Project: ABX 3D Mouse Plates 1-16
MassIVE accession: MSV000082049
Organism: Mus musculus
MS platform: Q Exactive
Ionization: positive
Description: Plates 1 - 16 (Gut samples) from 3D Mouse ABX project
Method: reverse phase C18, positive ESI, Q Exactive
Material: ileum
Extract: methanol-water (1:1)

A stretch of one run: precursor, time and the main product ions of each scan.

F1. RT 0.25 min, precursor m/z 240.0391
        Mass       height
-------------------------
     74.0062            1
     74.0240            4
    120.0116            8
    122.0273            5
    151.9839           10
    166.0024           13
    184.0130           38
    185.0142            3
    192.0178            1
    197.9523            1
    210.0287            3
    222.0285            3
    223.0124            2
    240.0393          100

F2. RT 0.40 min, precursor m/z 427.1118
        Mass       height
-------------------------
     65.0494            3
     84.0448            5
    111.1118            3
    122.0273            7
    130.0503            7
    136.0629           25
    159.0282          100
    177.0333           16
    231.0442            5
    239.8220            3
    291.0713           34
    298.0529            6
    301.3276            4
    409.4533            4

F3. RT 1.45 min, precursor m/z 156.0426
        Mass       height
-------------------------
     72.9376           30
     74.0968           17
     90.9478           13
     96.9379            2
     96.9691            2
    110.0716            2
    113.9640           52
    130.0631           10
    131.9746           26
    132.9592            6
    140.9514            2
    156.0425          100

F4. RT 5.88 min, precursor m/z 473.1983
        Mass       height
-------------------------
    136.9318            4
    154.9420           30
    172.9527           48
    190.9632            6
    192.9576            3
    210.9685           25
    228.9786           26
    247.1091            3
    319.1946           38
    337.2051           40
    338.2080            3
    412.9392            4
    455.1877           27
    473.1983          100

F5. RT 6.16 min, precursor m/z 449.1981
        Mass       height
-------------------------
    136.9316           14
    154.9419           44
    172.9526           81
    190.9630           22
    192.9576            3
    210.9683           38
    228.9789           46
    246.9890            7
    313.2043            3
    382.1930            2
    393.1724            8
    394.1786            2
    431.1887            9
    449.1987          100

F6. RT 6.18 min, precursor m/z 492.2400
        Mass       height
-------------------------
     57.0703            5
     62.0605            6
    136.9318            5
    154.9421           31
    172.9528           51
    190.9631           20
    197.9835            7
    210.9684           24
    228.9789           29
    271.0811            5
    431.1872           39
    449.1991          100
    450.2020           23
    492.2345            7

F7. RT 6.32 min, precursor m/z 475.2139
        Mass       height
-------------------------
    136.9313           10
    154.9420           27
    172.9527           51
    190.9635           15
    192.9574            2
    210.9684           31
    228.9788           34
    246.9888            4
    321.2109           12
    339.2220           13
    401.1790            2
    419.1895            3
    457.2029           16
    475.2144          100

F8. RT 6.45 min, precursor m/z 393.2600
        Mass       height
-------------------------
    196.9241            4
    200.1469           17
    262.7359            4
    393.2618          100

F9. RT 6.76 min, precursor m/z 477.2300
        Mass       height
-------------------------
     85.0288            6
    136.9316           21
    154.9418           47
    172.9526          100
    190.9632           26
    210.9689           45
    228.9788           45
    341.2372            7
    359.0140            4
    421.2047            7
    459.2151            5
    464.0923            5
    477.2295           87

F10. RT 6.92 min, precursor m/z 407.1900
        Mass       height
-------------------------
     90.9479            3
    223.0413            2
    241.0529            3
    255.0679            3
    278.0950            2
    281.0991            4
    329.1208            7
    331.1358           14
    333.1517          100
    334.1548           15
    407.1860            5

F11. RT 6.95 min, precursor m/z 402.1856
        Mass       height
-------------------------
    134.1065            6
    162.1512            6
    239.0756            8
    247.1954            7
    328.1498           11
    329.1567          100
    330.1618           13

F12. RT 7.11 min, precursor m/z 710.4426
        Mass       height
-------------------------
     55.9350            4
    238.0660           14
    252.0813           13
    256.0772           16
    270.0918            7
    306.1275           14
    307.1332            4
    308.1431          100
    309.1498           42
    311.2585           59
    326.1550           20
    327.1623           47
    382.1826           24
    383.1884            4
